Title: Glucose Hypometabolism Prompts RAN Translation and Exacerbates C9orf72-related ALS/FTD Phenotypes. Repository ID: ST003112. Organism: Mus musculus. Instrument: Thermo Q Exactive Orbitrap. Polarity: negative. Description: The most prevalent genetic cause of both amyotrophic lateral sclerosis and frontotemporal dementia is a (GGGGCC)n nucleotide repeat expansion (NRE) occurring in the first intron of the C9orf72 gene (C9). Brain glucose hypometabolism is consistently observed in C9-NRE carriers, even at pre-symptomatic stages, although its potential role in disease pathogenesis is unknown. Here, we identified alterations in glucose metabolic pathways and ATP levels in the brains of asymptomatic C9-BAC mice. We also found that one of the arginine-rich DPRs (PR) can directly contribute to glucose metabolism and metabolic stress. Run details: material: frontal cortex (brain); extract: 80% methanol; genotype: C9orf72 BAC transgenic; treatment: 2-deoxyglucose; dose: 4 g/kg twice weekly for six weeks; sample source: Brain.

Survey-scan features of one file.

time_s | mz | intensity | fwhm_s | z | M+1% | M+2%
503 | 686.141 | 1.2e5 | 12 | - | - | -
503 | 376.100 | 6.8e4 | 7 | - | - | -
503 | 375.116 | 5.6e4 | 17 | - | - | -
503 | 240.970 | 4.9e4 | 10 | - | - | -
503 | 391.020 | 3.6e4 | 22 | - | - | -
504 | 280.103 | 1.3e5 | 8 | - | - | -
504 | 332.132 | 1.2e5 | 13 | - | - | -
504 | 189.088 | 1.0e5 | 17 | - | - | -
504 | 204.087 | 8.7e4 | 14 | - | - | -
504 | 343.053 | 5.8e4 | 14 | - | - | -
504 | 221.025 | 3.8e4 | 23 | - | - | -
504 | 163.004 | 3.3e4 | 30 | - | - | -
505 | 404.164 | 3.4e5 | 8 | 1 | 15 | -
505 | 308.081 | 2.1e5 | 13 | 1 | 13 | -
505 | 128.030 | 1.4e5 | 11 | - | - | -
505 | 108.020 | 8.2e4 | 14 | - | - | -
505 | 89.115 | 6.0e4 | 12 | - | - | -
505 | 153.998 | 5.7e4 | 10 | - | - | -
505 | 215.994 | 5.2e4 | 20 | - | - | -
505 | 242.966 | 3.6e4 | 6 | - | - | -
505 | 159.077 | 3.3e4 | 12 | - | - | -
505 | 172.061 | 2.9e4 | 12 | - | - | -
506 | 152.023 | 2.9e5 | 12 | - | - | -
506 | 210.038 | 2.2e5 | 16 | - | - | -
506 | 322.114 | 1.6e5 | 12 | - | - | -
506 | 283.264 | 1.1e5 | 39 | - | - | -
506 | 357.089 | 8.4e4 | 14 | - | - | -
506 | 159.030 | 5.5e4 | 11 | - | - | -
506 | 344.029 | 5.5e4 | 13 | - | - | -
506 | 286.024 | 5.4e4 | 12 | - | - | -
506 | 150.017 | 4.2e4 | 13 | - | - | -
506 | 309.015 | 4.0e4 | 6 | - | - | -
506 | 172.025 | 3.5e4 | 73 | - | - | -
506 | 291.156 | 3.0e4 | 6 | - | - | -
506 | 166.014 | 2.7e4 | 12 | - | - | -
506 | 368.027 | 2.7e4 | 8 | - | - | -
508 | 156.991 | 2.5e5 | 36 | - | - | -
508 | 304.036 | 1.3e5 | 11 | - | - | -
508 | 176.056 | 4.7e4 | 13 | - | - | -
508 | 159.102 | 3.7e4 | 18 | - | - | -
508 | 124.988 | 3.4e4 | 23 | - | - | -
508 | 113.061 | 3.3e4 | 24 | - | - | -
508 | 138.030 | 3.2e4 | 21 | - | - | -
508 | 138.987 | 3.0e4 | 74 | - | - | -
509 | 123.902 | 3.3e5 | 48 | - | - | -
509 | 122.025 | 2.1e5 | 31 | - | - | -
509 | 551.240 | 7.8e4 | 14 | - | - | -
509 | 171.103 | 7.7e4 | 130 | - | - | -
509 | 147.066 | 5.9e4 | 14 | - | - | -
509 | 150.978 | 4.0e4 | 11 | - | - | -
509 | 345.141 | 3.8e4 | 11 | - | - | -
509 | 311.062 | 3.1e4 | 8 | - | - | -
509 | 208.934 | 3.1e4 | 10 | - | - | -
509 | 113.989 | 2.9e4 | 19 | - | - | -
509 | 141.011 | 2.9e4 | 18 | - | - | -
509 | 199.097 | 2.7e4 | 18 | - | - | -
509 | 192.958 | 2.7e4 | 16 | - | - | -
510 | 89.003 | 3.6e5 | 6 | - | - | -
510 | 169.017 | 2.6e5 | 8 | - | - | -
510 | 144.066 | 1.1e5 | 193 | - | - | -
510 | 257.078 | 7.7e4 | 10 | - | - | -
510 | 121.039 | 5.5e4 | 25 | - | - | -
510 | 170.997 | 4.9e4 | 10 | - | - | -
510 | 199.170 | 3.8e4 | 8 | - | - | -
510 | 91.031 | 3.1e4 | 8 | - | - | -
511 | 476.197 | 2.6e5 | 10 | 1 | 16 | -
511 | 143.108 | 2.3e5 | 50 | - | - | -
511 | 279.060 | 1.3e5 | 8 | - | - | -
511 | 127.997 | 1.0e5 | 7 | - | - | -
511 | 448.132 | 7.7e4 | 7 | - | - | -
511 | 128.043 | 4.9e4 | 13 | - | - | -
511 | 437.186 | 4.5e4 | 14 | - | - | -
511 | 171.020 | 4.4e4 | 23 | - | - | -
511 | 303.000 | 4.3e4 | 8 | - | - | -
511 | 292.041 | 4.0e4 | 6 | - | - | -
511 | 169.062 | 3.7e4 | 53 | - | - | -
511 | 227.202 | 3.3e4 | 14 | - | - | -
512 | 347.154 | 3.6e5 | 10 | 1 | 10 | -
512 | 89.002 | 3.1e5 | 10 | - | - | -
512 | 89.046 | 2.2e5 | 5 | - | - | -
512 | 307.043 | 1.0e5 | 6 | - | - | -
512 | 115.076 | 8.1e4 | 46 | - | - | -
512 | 489.178 | 8.0e4 | 8 | - | - | -
512 | 287.122 | 7.2e4 | 12 | - | - | -
512 | 383.133 | 7.1e4 | 22 | - | - | -
512 | 128.072 | 6.2e4 | 6 | - | - | -
512 | 499.188 | 4.6e4 | 11 | - | - | -
512 | 303.997 | 3.5e4 | 7 | - | - | -
512 | 284.268 | 3.4e4 | 19 | - | - | -
512 | 187.109 | 2.9e4 | 10 | - | - | -
514 | 347.037 | 2.0e5 | 7 | 1 | 13 | -
514 | 410.150 | 1.3e5 | 8 | - | - | -
514 | 382.085 | 4.9e4 | 6 | - | - | -
514 | 214.833 | 4.2e4 | 19 | - | - | -
514 | 119.038 | 3.4e4 | 19 | - | - | -
514 | 429.157 | 3.0e4 | 7 | - | - | -
515 | 235.953 | 2.3e5 | 7 | - | - | -
515 | 128.074 | 6.6e4 | 13 | - | - | -
515 | 313.931 | 4.2e4 | 5 | - | - | -
515 | 212.835 | 3.8e4 | 17 | - | - | -
515 | 196.074 | 3.1e4 | 7 | - | - | -
515 | 141.056 | 2.9e4 | 68 | - | - | -
515 | 257.176 | 2.8e4 | 24 | - | - | -
516 | 125.900 | 9.4e4 | 10 | - | - | -
516 | 253.093 | 9.3e4 | 13 | - | - | -
516 | 225.007 | 8.5e4 | 13 | - | - | -
516 | 213.013 | 7.9e4 | 12 | - | - | -
516 | 302.122 | 5.2e4 | 11 | - | - | -
516 | 289.140 | 4.7e4 | 7 | - | - | -
516 | 218.140 | 4.1e4 | 8 | - | - | -
517 | 127.040 | 9.3e4 | 35 | - | - | -
517 | 250.130 | 4.8e4 | 10 | - | - | -
517 | 455.158 | 4.1e4 | 12 | - | - | -
517 | 338.109 | 3.4e4 | 12 | - | - | -
517 | 354.130 | 3.2e4 | 4 | - | - | -
517 | 189.051 | 3.2e4 | 12 | - | - | -
517 | 169.050 | 2.8e4 | 52 | - | - | -
518 | 115.040 | 3.5e5 | 278 | 1 | 6 | -
518 | 349.125 | 2.7e5 | 7 | 1 | 15 | -
518 | 205.072 | 2.7e5 | 9 | 1 | 9 | -
518 | 319.089 | 8.3e4 | 7 | - | - | -
518 | 281.051 | 7.3e4 | 9 | - | - | -
518 | 393.160 | 6.3e4 | 12 | - | - | -
518 | 209.067 | 5.3e4 | 16 | - | - | -
518 | 127.897 | 4.9e4 | 59 | - | - | -
518 | 193.072 | 4.7e4 | 17 | - | - | -
518 | 187.061 | 3.6e4 | 10 | - | - | -
518 | 109.029 | 3.4e4 | 36 | - | - | -
518 | 271.105 | 2.7e4 | 27 | - | - | -
520 | 347.025 | 2.9e5 | 7 | 1 | 12 | -
520 | 263.097 | 1.8e5 | 5 | - | - | -
520 | 308.099 | 1.5e5 | 7 | - | - | -
520 | 89.001 | 1.4e5 | 7 | - | - | -
520 | 294.131 | 1.1e5 | 6 | - | - | -
520 | 364.052 | 1.1e5 | 7 | - | - | -
520 | 228.084 | 1.0e5 | 7 | - | - | -
520 | 220.083 | 8.2e4 | 7 | - | - | -
520 | 327.056 | 8.0e4 | 6 | - | - | -
520 | 263.041 | 8.0e4 | 7 | - | - | -
520 | 198.090 | 7.3e4 | 6 | - | - | -
520 | 225.109 | 7.0e4 | 6 | - | - | -
520 | 291.156 | 6.2e4 | 5 | - | - | -
520 | 252.145 | 5.9e4 | 7 | - | - | -
520 | 313.114 | 5.7e4 | 6 | - | - | -
520 | 220.105 | 5.3e4 | 10 | - | - | -
520 | 279.094 | 5.0e4 | 10 | - | - | -
520 | 89.140 | 4.8e4 | 12 | - | - | -
520 | 219.098 | 3.4e4 | 7 | - | - | -
520 | 224.023 | 3.1e4 | 18 | - | - | -
520 | 175.013 | 2.9e4 | 9 | - | - | -
520 | 256.059 | 2.9e4 | 16 | - | - | -
521 | 194.103 | 3.8e5 | 7 | - | - | -
521 | 143.991 | 8.8e4 | 13 | - | - | -
521 | 361.089 | 4.0e4 | 7 | - | - | -
521 | 223.093 | 3.8e4 | 11 | - | - | -
521 | 269.088 | 3.2e4 | 9 | - | - | -
521 | 204.124 | 2.7e4 | 9 | - | - | -
522 | 125.900 | 9.7e4 | 10 | - | - | -
522 | 123.989 | 4.2e4 | 13 | - | - | -
522 | 379.099 | 3.5e4 | 16 | - | - | -
523 | 272.062 | 5.3e4 | 13 | - | - | -
523 | 272.026 | 4.0e4 | 16 | - | - | -
523 | 219.977 | 3.1e4 | 12 | - | - | -
524 | 343.187 | 4.3e4 | 10 | - | - | -
524 | 338.118 | 3.9e4 | 9 | - | - | -
526 | 146.966 | 3.5e5 | 9 | - | - | -
526 | 242.052 | 3.1e5 | 11 | 1 | 9 | -
526 | 479.208 | 1.6e5 | 12 | 1 | 11 | -
526 | 266.085 | 1.1e5 | 11 | - | - | -
526 | 419.187 | 5.2e4 | 11 | - | - | -
526 | 299.073 | 3.7e4 | 9 | - | - | -
526 | 255.012 | 3.5e4 | 24 | - | - | -
526 | 265.044 | 3.0e4 | 9 | - | - | -
527 | 256.086 | 8.7e4 | 21 | - | - | -
527 | 225.061 | 6.1e4 | 19 | - | - | -
527 | 195.044 | 4.5e4 | 24 | - | - | -
527 | 372.094 | 4.5e4 | 14 | - | - | -
527 | 465.192 | 4.4e4 | 12 | - | - | -
527 | 89.140 | 3.0e4 | 5 | - | - | -
527 | 251.016 | 2.9e4 | 18 | - | - | -
527 | 253.050 | 2.9e4 | 9 | - | - | -
528 | 80.975 | 1.1e5 | 21 | - | - | -
528 | 82.972 | 4.5e4 | 22 | - | - | -
528 | 177.063 | 3.9e4 | 22 | - | - | -
528 | 283.029 | 3.1e4 | 20 | - | - | -
528 | 84.991 | 2.7e4 | 21 | - | - | -
529 | 235.953 | 3.3e5 | 16 | - | - | -
529 | 179.056 | 2.7e5 | 20 | - | - | -
529 | 188.972 | 1.9e5 | 15 | - | - | -
529 | 313.931 | 8.0e4 | 20 | - | - | -
529 | 160.977 | 7.8e4 | 17 | - | - | -
529 | 142.975 | 7.5e4 | 23 | - | - | -
529 | 187.010 | 7.4e4 | 22 | - | - | -
529 | 236.953 | 3.2e4 | 17 | - | - | -
529 | 157.012 | 3.0e4 | 31 | - | - | -
529 | 128.960 | 2.8e4 | 11 | - | - | -
531 | 118.918 | 9.8e4 | 22 | - | - | -
531 | 248.054 | 6.6e4 | 11 | - | - | -
531 | 201.113 | 6.4e4 | 14 | - | - | -
531 | 236.041 | 4.6e4 | 20 | - | - | -
531 | 166.072 | 4.3e4 | 11 | - | - | -
531 | 383.122 | 3.5e4 | 9 | - | - | -
531 | 326.109 | 2.9e4 | 9 | - | - | -
532 | 262.069 | 1.1e5 | 15 | - | - | -
532 | 203.067 | 6.4e4 | 12 | - | - | -
532 | 284.990 | 6.0e4 | 20 | - | - | -
532 | 193.035 | 5.8e4 | 26 | - | - | -
532 | 199.072 | 4.6e4 | 12 | - | - | -
532 | 217.030 | 3.9e4 | 15 | - | - | -
533 | 215.033 | 1.1e5 | 15 | - | - | -
533 | 218.963 | 8.2e4 | 20 | - | - | -
533 | 237.025 | 6.1e4 | 16 | - | - | -
533 | 354.083 | 5.4e4 | 19 | - | - | -
533 | 133.050 | 5.1e4 | 10 | - | - | -
533 | 187.042 | 4.5e4 | 9 | - | - | -
533 | 106.023 | 4.3e4 | 25 | - | - | -
533 | 354.032 | 3.6e4 | 10 | - | - | -
533 | 366.993 | 3.0e4 | 16 | - | - | -
533 | 242.080 | 2.8e4 | 9 | - | - | -
533 | 225.055 | 2.8e4 | 11 | - | - | -
534 | 144.030 | 3.6e5 | 14 | 1 | 6 | -
534 | 180.088 | 1.2e5 | 15 | - | - | -
534 | 268.050 | 7.7e4 | 14 | - | - | -
534 | 320.011 | 5.4e4 | 11 | - | - | -
534 | 171.077 | 4.3e4 | 37 | - | - | -
536 | 208.986 | 4.0e5 | 22 | 1 | 7 | 34
536 | 159.077 | 2.8e5 | 12 | - | - | -
536 | 126.020 | 2.2e5 | 16 | - | - | -
536 | 226.012 | 1.9e5 | 22 | - | - | -
536 | 192.034 | 8.7e4 | 12 | - | - | -
536 | 125.900 | 8.0e4 | 10 | - | - | -
536 | 228.009 | 5.3e4 | 33 | - | - | -
536 | 251.041 | 4.0e4 | 15 | - | - | -
536 | 317.995 | 3.1e4 | 10 | - | - | -
536 | 139.999 | 2.8e4 | 30 | - | - | -
537 | 336.057 | 1.3e5 | 12 | - | - | -
537 | 132.868 | 4.6e4 | 21 | - | - | -
537 | 318.047 | 2.8e4 | 7 | - | - | -
537 | 292.031 | 2.7e4 | 37 | - | - | -
538 | 311.062 | 9.1e4 | 9 | - | - | -
538 | 200.068 | 7.0e4 | 10 | - | - | -
538 | 242.044 | 3.0e4 | 14 | - | - | -
538 | 207.073 | 2.8e4 | 10 | - | - | -
539 | 161.068 | 5.7e4 | 10 | - | - | -
539 | 551.240 | 3.7e4 | 10 | - | - | -
539 | 331.067 | 2.7e4 | 8 | - | - | -
541 | 189.004 | 3.1e5 | 18 | - | - | -
541 | 359.038 | 2.8e5 | 9 | 1 | 10 | -
541 | 347.097 | 1.2e5 | 8 | - | - | -
541 | 221.089 | 1.1e5 | 11 | - | - | -
541 | 202.012 | 1.0e5 | 16 | - | - | -
541 | 125.900 | 7.7e4 | 10 | - | - | -
541 | 349.028 | 5.1e4 | 11 | - | - | -
541 | 101.035 | 4.9e4 | 13 | - | - | -
541 | 197.045 | 4.5e4 | 13 | - | - | -
541 | 393.033 | 3.7e4 | 5 | - | - | -
541 | 253.009 | 3.4e4 | 6 | - | - | -
541 | 110.985 | 3.2e4 | 9 | - | - | -
541 | 173.045 | 2.9e4 | 65 | - | - | -
542 | 358.987 | 3.9e5 | 9 | 1 | 12 | 6
542 | 137.036 | 2.7e5 | 14 | 1 | 7 | -
542 | 122.025 | 2.1e5 | 19 | - | - | -
542 | 267.025 | 1.4e5 | 11 | - | - | -
542 | 436.964 | 1.0e5 | 9 | 1 | 25 | -
542 | 194.906 | 1.0e5 | 19 | - | - | -
542 | 350.109 | 9.2e4 | 11 | - | - | -
542 | 376.065 | 8.7e4 | 9 | - | - | -
542 | 381.031 | 6.5e4 | 16 | - | - | -
542 | 389.049 | 6.0e4 | 6 | - | - | -
542 | 343.011 | 4.0e4 | 8 | - | - | -
543 | 157.050 | 9.9e4 | 102 | - | - | -
543 | 168.078 | 5.7e4 | 11 | - | - | -
543 | 163.061 | 4.8e4 | 15 | - | - | -
543 | 381.067 | 3.4e4 | 9 | - | - | -
543 | 124.985 | 3.3e4 | 14 | - | - | -
543 | 375.033 | 3.2e4 | 8 | - | - | -
544 | 173.093 | 3.0e5 | 13 | 1 | 9 | -
544 | 247.057 | 6.6e4 | 56 | - | - | -
544 | 367.101 | 6.5e4 | 9 | - | - | -
546 | 173.082 | 6.7e4 | 19 | - | - | -
546 | 287.067 | 6.6e4 | 10 | - | - | -
546 | 329.018 | 3.2e4 | 8 | - | - | -
547 | 187.042 | 3.2e5 | 4 | - | - | -
547 | 191.078 | 2.8e5 | 8 | - | - | -
547 | 263.111 | 1.7e5 | 5 | - | - | -
547 | 131.057 | 8.0e4 | 5 | - | - | -
547 | 329.088 | 7.3e4 | 5 | - | - | -
547 | 203.090 | 6.7e4 | 8 | - | - | -
547 | 125.028 | 6.6e4 | 6 | - | - | -
547 | 219.045 | 4.2e4 | 13 | - | - | -
547 | 244.067 | 3.2e4 | 15 | - | - | -
548 | 155.046 | 2.1e5 | 14 | - | - | -
548 | 124.986 | 1.4e5 | 9 | - | - | -
548 | 158.046 | 6.3e4 | 18 | - | - | -
548 | 256.996 | 2.8e4 | 36 | - | - | -
549 | 299.007 | 4.1e5 | 15 | 1 | 9 | -
549 | 376.934 | 3.5e5 | 14 | 1 | 14 | 17
549 | 174.992 | 2.0e5 | 90 | - | - | -
549 | 299.956 | 1.0e5 | 15 | - | - | -
549 | 106.981 | 5.7e4 | 13 | - | - | -
549 | 114.031 | 5.4e4 | 15 | - | - | -
549 | 202.969 | 3.4e4 | 9 | - | - | -
549 | 330.932 | 2.8e4 | 10 | - | - | -
549 | 315.039 | 2.8e4 | 8 | - | - | -
551 | 307.070 | 2.7e5 | 10 | 1 | 10 | -
551 | 217.048 | 1.3e5 | 15 | - | - | -
551 | 125.991 | 1.3e5 | 14 | - | - | -
551 | 316.034 | 8.8e4 | 14 | - | - | -
551 | 241.093 | 6.3e4 | 14 | - | - | -
551 | 79.957 | 5.3e4 | 13 | - | - | -
551 | 454.911 | 3.8e4 | 16 | - | - | -
551 | 285.045 | 3.2e4 | 14 | - | - | -
551 | 119.030 | 3.2e4 | 30 | - | - | -
551 | 141.011 | 2.9e4 | 36 | - | - | -
552 | 300.953 | 9.8e4 | 14 | - | - | -
552 | 283.035 | 6.4e4 | 10 | - | - | -
552 | 262.769 | 5.8e4 | 21 | - | - | -
552 | 315.003 | 5.7e4 | 11 | - | - | -
552 | 272.972 | 5.5e4 | 9 | - | - | -
552 | 155.035 | 3.9e4 | 125 | - | - | -
552 | 126.898 | 3.3e4 | 23 | - | - | -
553 | 124.987 | 1.4e5 | 9 | - | - | -
553 | 125.029 | 6.9e4 | 13 | - | - | -
553 | 124.988 | 6.0e4 | 6 | - | - | -
553 | 139.015 | 6.0e4 | 132 | - | - | -
553 | 239.040 | 5.8e4 | 16 | - | - | -
553 | 260.772 | 4.7e4 | 20 | - | - | -
553 | 167.035 | 4.6e4 | 115 | - | - | -
553 | 271.105 | 3.8e4 | 35 | - | - | -
554 | 159.030 | 1.8e5 | 10 | - | - | -
554 | 206.994 | 9.9e4 | 13 | - | - | -
554 | 157.062 | 7.6e4 | 11 | - | - | -
554 | 335.065 | 7.1e4 | 13 | - | - | -
554 | 220.040 | 3.6e4 | 11 | - | - | -
554 | 347.076 | 3.4e4 | 10 | - | - | -
554 | 213.026 | 2.9e4 | 8 | - | - | -
556 | 308.984 | 2.4e5 | 13 | - | - | -
556 | 365.075 | 1.6e5 | 13 | 1 | 16 | -
556 | 215.023 | 7.0e4 | 15 | - | - | -
556 | 359.099 | 6.3e4 | 9 | - | - | -
556 | 127.076 | 5.4e4 | 20 | - | - | -
556 | 264.766 | 3.0e4 | 19 | - | - | -
556 | 201.088 | 3.0e4 | 14 | - | - | -
557 | 383.114 | 2.2e5 | 13 | 1 | 16 | -
557 | 126.943 | 1.1e5 | 15 | - | - | -
557 | 138.031 | 3.0e4 | 6 | - | - | -
558 | 190.014 | 3.3e5 | 11 | - | - | -
558 | 173.057 | 2.6e5 | 13 | - | - | -
558 | 216.013 | 9.4e4 | 25 | - | - | -
558 | 126.898 | 7.9e4 | 11 | - | - | -
558 | 215.994 | 5.8e4 | 31 | - | - | -
558 | 304.770 | 4.5e4 | 26 | - | - | -
558 | 116.972 | 4.5e4 | 39 | - | - | -
558 | 126.913 | 3.8e4 | 15 | - | - | -
558 | 99.045 | 3.1e4 | 84 | - | - | -
558 | 348.990 | 2.9e4 | 6 | - | - | -
558 | 245.043 | 2.8e4 | 16 | - | - | -
559 | 352.707 | 3.8e5 | 18 | - | - | -
559 | 317.948 | 2.4e5 | 19 | 1 | 20 | -
559 | 336.979 | 1.2e5 | 11 | - | - | -
559 | 250.145 | 5.6e4 | 117 | - | - | -
559 | 381.009 | 5.4e4 | 36 | - | - | -
559 | 358.700 | 4.8e4 | 18 | - | - | -
559 | 355.706 | 4.1e4 | 14 | - | - | -
559 | 352.104 | 3.2e4 | 28 | - | - | -
559 | 361.013 | 3.1e4 | 9 | - | - | -
559 | 463.012 | 2.9e4 | 16 | - | - | -
559 | 340.924 | 2.7e4 | 11 | - | - | -
561 | 378.847 | 4.2e5 | 14 | 1 | 18 | 11
561 | 356.703 | 2.0e5 | 18 | - | - | -
561 | 301.870 | 1.4e5 | 16 | 1 | 10 | -
561 | 359.896 | 7.6e4 | 11 | - | - | -
561 | 293.122 | 6.9e4 | 13 | - | - | -
561 | 334.963 | 5.5e4 | 14 | - | - | -
561 | 181.009 | 3.9e4 | 18 | - | - | -
561 | 305.023 | 3.8e4 | 35 | - | - | -
561 | 276.932 | 3.4e4 | 40 | - | - | -
561 | 336.943 | 3.4e4 | 14 | - | - | -
561 | 360.837 | 3.0e4 | 14 | - | - | -
562 | 112.999 | 3.4e5 | 198 | - | - | -
562 | 217.836 | 3.0e5 | 25 | - | - | -
562 | 122.025 | 2.0e5 | 32 | - | - | -
562 | 101.061 | 8.3e4 | 77 | - | - | -
562 | 268.032 | 3.4e4 | 9 | - | - | -
562 | 246.981 | 3.2e4 | 30 | - | - | -
562 | 443.644 | 3.1e4 | 10 | - | - | -
562 | 173.068 | 2.7e4 | 9 | - | - | -
563 | 316.739 | 4.1e5 | 18 | - | - | -
563 | 354.704 | 3.7e5 | 18 | - | - | -
563 | 142.020 | 1.8e5 | 44 | - | - | -
563 | 126.901 | 1.4e5 | 16 | - | - | -
563 | 316.916 | 7.3e4 | 16 | - | - | -
563 | 229.069 | 4.7e4 | 14 | - | - | -
563 | 407.670 | 4.3e4 | 19 | - | - | -
563 | 405.672 | 4.3e4 | 21 | - | - | -
563 | 243.028 | 2.8e4 | 12 | - | - | -
563 | 451.011 | 2.7e4 | 14 | - | - | -
563 | 141.022 | 2.7e4 | 16 | - | - | -
565 | 156.991 | 2.2e5 | 46 | - | - | -
565 | 223.020 | 1.1e5 | 33 | - | - | -
